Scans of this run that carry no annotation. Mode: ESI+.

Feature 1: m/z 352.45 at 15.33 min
strong (>30%): 329.37
medium (5-30%): 324.09 329.68 330.38 331.53 333.19 334.20 335.23 343.09 344.22
weak (<5%): 332.08 335.71 336.24

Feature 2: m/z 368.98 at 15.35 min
strong (>30%): 349.20 350.26 351.26 352.23
medium (5-30%): 253.18 255.22 265.02 270.56 295.16 323.16 327.79 334.20 338.13 339.26 344.51 348.38 353.25 358.31

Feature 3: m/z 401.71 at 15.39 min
strong (>30%): 383.34
medium (5-30%): 285.18 382.21 383.57 384.33 384.58 385.26 385.62 386.13 391.63 392.22
weak (<5%): 235.88 271.25 289.11 325.30

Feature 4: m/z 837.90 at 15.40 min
strong (>30%): 591.38 657.26 721.21 731.26 748.96 775.01 776.14 780.51 782.13 798.88 799.83 800.66 801.72 802.27 817.27 819.42 828.54 828.88

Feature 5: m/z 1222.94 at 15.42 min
strong (>30%): 1040.13 1222.91 1223.18
medium (5-30%): 878.10
weak (<5%): 716.11 858.07 1040.40 1041.12

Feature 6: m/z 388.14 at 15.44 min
strong (>30%): 369.32 370.26
medium (5-30%): 243.30 257.36 258.14 269.04 271.14 331.25 341.23 343.07 344.71 348.08 351.31 369.55 371.22 371.43 372.23 375.15

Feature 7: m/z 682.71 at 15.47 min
strong (>30%): 641.36 642.38 663.34 666.26
medium (5-30%): 260.13 450.25 459.63 492.88 604.23 625.25 626.17 637.62 641.64 646.37 664.46 665.23 673.76 674.63

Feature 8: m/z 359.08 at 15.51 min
strong (>30%): 283.19 341.22
medium (5-30%): 199.31 207.21 227.37 283.43 284.24 295.13 313.23 314.20 323.25 329.18 338.51 339.31 342.19 348.66 349.04 349.55

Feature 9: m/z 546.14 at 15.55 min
strong (>30%): 353.01 460.17 476.16 492.01 498.25 500.11 509.08 510.12 511.24 514.77 526.37 527.29 528.25 529.11 530.26 531.55 535.11 537.20

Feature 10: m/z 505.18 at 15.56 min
strong (>30%): 300.18 349.18 391.10 402.00 410.64 442.22 456.85 457.27 461.19 470.16 486.25 486.53 487.30 488.16 489.20 495.15 495.63 497.66

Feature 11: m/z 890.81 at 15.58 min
strong (>30%): 429.07 430.17 872.34
medium (5-30%): 324.99 355.03 359.01 771.51 778.88 790.25 815.01 824.26 834.90 842.91 843.36 852.74 853.82 862.76 874.43

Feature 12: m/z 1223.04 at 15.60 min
strong (>30%): 1040.14 1222.94 1223.17
medium (5-30%): 878.09
weak (<5%): 716.02 1040.42 1041.12

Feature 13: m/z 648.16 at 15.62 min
strong (>30%): 517.30 604.36 610.57 611.31 626.76 628.30 628.77 629.36 630.32 631.53 640.26
medium (5-30%): 468.38 532.94 563.01 576.26 593.27 602.26 603.39

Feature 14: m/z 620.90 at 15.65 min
strong (>30%): 314.19 373.13 461.25 485.01 523.77 559.43 564.13 573.90 584.16 587.83 588.39 601.28 602.28 603.32 603.64 604.31 610.07 612.18

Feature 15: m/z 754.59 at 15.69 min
strong (>30%): 429.17 622.36 690.98 693.05 716.99 717.75 718.20 719.26 724.18 727.76 734.47 735.40 736.20 736.58 737.62 743.44 744.05 746.01

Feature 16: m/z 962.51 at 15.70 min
strong (>30%): 692.51 772.13 813.26 846.26 888.61 890.88 896.42 906.51 908.76 916.89 917.54 922.49 925.89 942.08 942.53 943.13 945.51 952.88

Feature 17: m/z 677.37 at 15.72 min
strong (>30%): 536.94 630.89 639.11 642.49 645.04 658.29 659.40 660.46 665.01
medium (5-30%): 547.26 611.01 611.77 626.25 639.49 640.30 649.75 657.46 666.67

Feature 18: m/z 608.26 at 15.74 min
strong (>30%): 445.50 459.27 521.76 551.12 562.24 573.57 580.63 588.31 589.21 589.57 590.34 590.74 591.20 592.12 593.28
medium (5-30%): 494.22 564.20 585.88

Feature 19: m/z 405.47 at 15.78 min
strong (>30%): 263.20 265.26 309.22 333.09 358.22 360.18 365.74 386.18 387.14 388.19 389.16
medium (5-30%): 221.23 293.02 306.26 315.21 359.12 369.31 385.26

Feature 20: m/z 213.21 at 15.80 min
strong (>30%): 177.31 194.21 195.30 197.33
medium (5-30%): 105.51 121.45 122.38 141.38 142.42 152.46 167.32 168.26 173.20 176.51 177.51 178.22 185.23 196.10

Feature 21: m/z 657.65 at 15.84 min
strong (>30%): 486.26 558.44 613.26 613.67 619.00 619.84 638.25 638.65 639.19 640.72 641.40
medium (5-30%): 482.08 615.63 620.40 626.13 629.03 642.61 643.88

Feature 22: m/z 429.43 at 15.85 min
strong (>30%): 353.31 395.39 410.24 411.34 412.25 413.31 419.21 421.37
medium (5-30%): 279.22 297.11 298.27 331.35 382.15 384.25 393.28 411.58 413.56 414.20

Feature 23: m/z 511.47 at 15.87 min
strong (>30%): 415.12 476.22 483.05 492.18 492.82 493.28 494.22 495.23
medium (5-30%): 257.34 349.15 369.18 409.21 461.50 467.16 476.83 487.25 496.38 501.16

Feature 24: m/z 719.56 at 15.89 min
strong (>30%): 556.18 628.91 635.39 644.81 681.95 683.21 683.90 684.64 685.14 687.88 699.31 700.21 700.65 701.37 701.77 702.41 703.08 705.59

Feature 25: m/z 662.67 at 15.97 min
strong (>30%): 495.31 551.40 552.35 607.50 626.31 627.34 644.32 645.38
medium (5-30%): 314.27 315.23 461.41 495.55 496.39 501.28 628.65 643.31 644.71 646.20

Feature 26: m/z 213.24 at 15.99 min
strong (>30%): 173.15 177.38 192.26 195.34
medium (5-30%): 113.13 121.62 126.13 128.56 137.48 150.26 154.76 155.38 185.17 195.51 196.07 197.19 198.26 202.26

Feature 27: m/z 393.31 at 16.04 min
strong (>30%): 360.19 376.16
medium (5-30%): 199.42 212.28 217.33 227.30 281.88 284.20 295.15 306.27 348.28 351.01 356.28 361.26 375.29 376.43 377.07 378.18

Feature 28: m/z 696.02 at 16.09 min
strong (>30%): 319.13 457.05 563.20 567.01 578.14 593.63 612.34 613.76 636.75 637.38 653.52 662.32 668.26 676.33 676.85 678.80 679.33 680.88

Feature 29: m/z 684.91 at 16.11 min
strong (>30%): 641.42 642.35
medium (5-30%): 533.19 604.63 627.68 638.26 643.30 645.77 648.42 657.32 658.22 663.92 665.42 666.03 667.22 669.23 670.38 674.10

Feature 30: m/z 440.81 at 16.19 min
strong (>30%): 343.16 344.25 345.19 359.12 421.17 422.19 423.32 423.60 424.29 424.72
medium (5-30%): 229.25 308.19 326.24 396.24 404.19 405.06 407.25 431.05

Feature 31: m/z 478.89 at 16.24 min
strong (>30%): 265.28 358.38 379.13 433.22 437.08 441.18 443.76 449.48 459.12 459.47 460.14 461.21 461.48 462.27 463.11 464.49 468.27 471.34

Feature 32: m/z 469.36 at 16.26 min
strong (>30%): 188.26 221.28 265.23 354.21 381.13 391.33 406.19 422.36 425.09 435.07 449.44 450.30 451.22 451.86 453.29 458.71 460.03 461.93

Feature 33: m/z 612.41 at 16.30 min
strong (>30%): 259.88 280.51 399.16 498.30 525.23 552.44 564.25 568.25 573.93 575.90 583.40 592.57 593.04 594.23 597.32 599.03 601.86 602.83

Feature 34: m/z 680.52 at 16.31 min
strong (>30%): 517.14 603.76 634.32 642.71 643.56 644.37 655.23 657.22 657.63 660.53 661.36 662.31 663.34 672.38
medium (5-30%): 619.26 643.02 645.70 653.38

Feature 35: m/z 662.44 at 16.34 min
strong (>30%): 495.34 551.34 607.40 626.37 627.29 644.35 645.38
medium (5-30%): 314.25 496.20 519.34 551.55 552.36 626.63 628.30 642.56 643.26 644.56 652.22

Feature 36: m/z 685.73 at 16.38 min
strong (>30%): 641.37 642.33
medium (5-30%): 331.14 507.38 521.06 570.26 602.13 604.63 627.26 635.53 643.33 648.00 649.23 656.01 666.33 667.46 668.53 677.69

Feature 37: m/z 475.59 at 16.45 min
strong (>30%): 250.51 263.22 315.33 360.17 362.24 419.21 425.38 441.23 451.79 456.32 457.22 458.22 459.05 459.31 460.10 465.26 466.68 467.09

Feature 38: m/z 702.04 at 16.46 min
strong (>30%): 383.10 540.30 569.32 587.01 611.23 657.40 659.20 670.38 672.06 675.13 682.37 683.31 684.49 685.37 686.30 689.51 690.61 693.89

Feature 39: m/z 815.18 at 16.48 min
strong (>30%): 285.08 344.92 355.08 373.01 576.86 651.26 724.75 729.51 773.76 777.22 778.72 790.13 795.19 797.32 798.23 798.88 800.88 801.88

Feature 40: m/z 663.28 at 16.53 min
strong (>30%): 551.40 607.44 626.33 644.35 645.35
medium (5-30%): 314.26 339.27 461.26 495.32 496.29 552.37 603.32 608.50 626.57 627.34 638.01 643.31 646.27

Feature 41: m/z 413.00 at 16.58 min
strong (>30%): 393.28 394.26 395.33 396.41 397.19
medium (5-30%): 250.14 291.03 348.20 349.04 381.07 382.21 391.92 393.54 395.85 399.38 400.88 402.69 405.01

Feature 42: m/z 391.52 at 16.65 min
strong (>30%): 359.23
medium (5-30%): 283.23 359.50 360.24 373.24 377.20
weak (<5%): 357.04 373.60 374.27 375.14

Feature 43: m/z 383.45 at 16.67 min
strong (>30%): 364.29 365.27 366.17
medium (5-30%): 172.35 189.36 256.32 269.18 323.17 337.29 347.30 359.15 364.51 365.51 366.55 367.26 374.10 374.65 375.21

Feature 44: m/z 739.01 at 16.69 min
strong (>30%): 339.13 532.63 557.94 575.26 582.88 583.76 687.51 694.44 701.17 702.06 706.34 709.01 710.93 713.54 718.89 719.43 720.79 723.42

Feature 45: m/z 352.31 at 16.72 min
strong (>30%): 329.37 330.43
medium (5-30%): 191.76 306.16 311.24 329.59 330.82 333.11 334.32 335.26 335.98 346.38
weak (<5%): 314.75 331.40

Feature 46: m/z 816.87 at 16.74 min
strong (>30%): 355.06
medium (5-30%): 299.06 355.27 356.11 429.20 504.06 567.14 720.01 736.51 767.38 773.01 779.00 779.98 780.39 794.89 796.51 797.35 798.11

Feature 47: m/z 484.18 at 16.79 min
strong (>30%): 354.12 355.15 466.20 467.27 468.28
medium (5-30%): 404.13 411.63 433.13 438.27 456.42 464.53 465.31 467.86 468.78 471.61 474.06 474.68 476.63

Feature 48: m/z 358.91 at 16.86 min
strong (>30%): 283.15
medium (5-30%): 161.26 177.34 205.23 207.28 278.76 283.44 284.21 313.04 322.17 323.34 328.38 329.19 339.12 340.22 341.27 342.19 350.13

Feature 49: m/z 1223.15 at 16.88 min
strong (>30%): 1040.13 1222.87 1223.18
medium (5-30%): 878.10 1041.14
weak (<5%): 716.00 717.01 879.16 1040.39

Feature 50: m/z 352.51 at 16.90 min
strong (>30%): 329.35
medium (5-30%): 307.33 329.65 330.38 330.70 333.17 334.30
weak (<5%): 167.38 331.25 335.20 343.63

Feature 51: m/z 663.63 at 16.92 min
strong (>30%): 551.32 607.44 626.35 644.37 645.37
medium (5-30%): 314.15 339.44 461.21 495.33 496.36 501.33 552.34 608.43 627.37 644.68 646.27 647.32 652.85

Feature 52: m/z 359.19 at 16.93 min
strong (>30%): 207.23 283.24
medium (5-30%): 283.45 284.26 299.20 311.13 321.38 329.19 340.26 341.31 341.62 342.22 343.16 349.76 350.46 351.18 352.84 354.38

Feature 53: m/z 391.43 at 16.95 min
strong (>30%): 359.21
medium (5-30%): 283.23 359.41 360.21 373.14 377.24 380.14
weak (<5%): 149.38 381.19

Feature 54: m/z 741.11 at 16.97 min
strong (>30%): 299.05 429.16 503.11 504.13 565.76 574.88 641.48 660.42 721.33 723.39 725.10 731.36
medium (5-30%): 659.03 664.88 668.63 681.26 703.92 729.76

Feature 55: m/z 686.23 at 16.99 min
strong (>30%): 641.40 642.37
medium (5-30%): 384.26 428.97 485.32 558.88 641.65 650.63 651.19 666.31 667.35 668.32 669.41 669.91 672.76 675.38 675.96 676.67

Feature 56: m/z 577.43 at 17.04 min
strong (>30%): 415.40 425.98 433.51 485.15 493.31 494.26 509.30 527.38 531.14 555.68 558.19 559.34 561.54 564.66 567.37 567.72 568.81 569.33

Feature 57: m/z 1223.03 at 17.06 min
strong (>30%): 1040.11 1222.92 1223.19
medium (5-30%): 878.10
weak (<5%): 716.07 1040.39 1041.11

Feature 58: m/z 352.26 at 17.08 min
strong (>30%): 329.35 330.37
medium (5-30%): 259.17 305.80 307.51 315.13 329.52 331.25 332.81 333.23 334.25 335.18 342.63
weak (<5%): 215.51 306.04 316.30 335.49

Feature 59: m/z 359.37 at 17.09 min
strong (>30%): 283.21
medium (5-30%): 177.27 207.27 227.23 270.35 284.16 302.09 312.15 321.72 323.27 327.13 329.19 340.21 341.29 341.51 342.18 343.30 349.10

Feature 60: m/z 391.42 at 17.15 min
strong (>30%): 359.21
medium (5-30%): 283.22 284.26 359.44 360.21 372.29 373.25 377.27
weak (<5%): 149.32

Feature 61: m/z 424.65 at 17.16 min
strong (>30%): 405.28 406.28
medium (5-30%): 175.60 199.88 225.25 239.23 350.43 380.28 382.25 401.13 405.71 407.33 407.53 408.16 408.71 409.24 413.69 417.13

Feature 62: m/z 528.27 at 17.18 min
strong (>30%): 510.24 517.71 520.57
medium (5-30%): 414.78 440.13 482.14 493.02 502.97 504.84 506.76 509.79 511.22 512.29 513.16 516.01 518.15 519.50 521.01

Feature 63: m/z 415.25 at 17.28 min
strong (>30%): 395.36 396.32 397.31 397.68 398.20 399.23 407.26
medium (5-30%): 283.12 318.18 326.30 341.46 371.14 379.59 381.39 403.58 404.73 405.64 408.27

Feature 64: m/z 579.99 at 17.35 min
strong (>30%): 363.03 466.09 478.13 494.28 495.23 506.02 511.42 522.16 534.18 542.98 555.39 560.26 561.35 562.31 562.54 563.10 564.10 572.41

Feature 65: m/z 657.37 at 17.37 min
strong (>30%): 585.01 630.13 637.47 637.89 638.35 639.35 640.44 640.79 641.29 645.85 649.63
medium (5-30%): 503.30 576.63 601.43 611.51 625.88 649.06 655.44

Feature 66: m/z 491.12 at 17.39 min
strong (>30%): 313.26 327.11 411.83 417.19 428.28 438.88 448.50 453.36 459.35 468.26 472.31 473.21 474.29 474.95 476.38 477.13 481.56 482.39

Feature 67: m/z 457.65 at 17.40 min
strong (>30%): 280.11 355.28 359.23 376.88 382.25 398.57 411.40 413.37 423.19 428.13 435.10 438.26 439.17 440.10 440.41 441.20 445.66 447.60

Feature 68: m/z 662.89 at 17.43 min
strong (>30%): 626.35 644.37 645.36
medium (5-30%): 296.16 314.23 443.19 461.31 495.30 501.28 519.32 551.37 552.38 607.49 611.88 626.58 627.37 644.57 646.32

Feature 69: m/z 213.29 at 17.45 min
strong (>30%): 177.38 195.29 195.55
medium (5-30%): 123.54 125.35 128.51 135.26 139.38 142.53 149.60 156.38 160.12 173.10 184.30 194.26 196.24 198.01 206.01

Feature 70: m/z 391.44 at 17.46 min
strong (>30%): 359.24
medium (5-30%): 279.19 283.21 359.45 360.26 372.15 373.26 375.27 377.18
weak (<5%): 149.34 295.23

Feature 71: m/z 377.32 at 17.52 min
strong (>30%): 345.15 359.21
medium (5-30%): 185.27 209.18 213.34 269.19 281.37 283.20 302.76 315.23 316.31 345.40 346.19 352.76 357.79 360.24 361.27 367.74

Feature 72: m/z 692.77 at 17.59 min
strong (>30%): 437.35 530.27 599.13 632.38 634.76 637.12 644.91 649.62 658.12 665.77 672.63 673.41 674.42 676.34 683.33 684.76
medium (5-30%): 551.60 627.46

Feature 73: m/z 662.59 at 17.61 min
strong (>30%): 626.37 627.35 644.38 645.38
medium (5-30%): 314.21 443.23 461.31 495.24 501.26 519.34 551.43 552.41 601.28 607.44 626.66 628.33 644.65 646.46

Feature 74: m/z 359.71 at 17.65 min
strong (>30%): 283.16 341.30
medium (5-30%): 207.21 227.24 269.37 289.13 293.23 322.26 323.36 324.41 328.13 330.64 331.25 339.80 340.28 342.29 343.32 346.88

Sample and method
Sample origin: Actinobacteria
Mass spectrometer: amaZon ETD
Preparation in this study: 1 L cultures in IPS-2 medium extracted with EtOAc or BuOH; 100 ug analysed by LC-MS/MS on amaZon ETD ion trap.
Sample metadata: extract: butanol; medium: IPS-2; strain: CNQ796; method: amaZon ETD ion trap
Project: actinomycete CNQ796, CNQ027, CNP993, CNP994, CNT335, CNX449, CNX657 extracts
Keywords: actinobacteria
MassIVE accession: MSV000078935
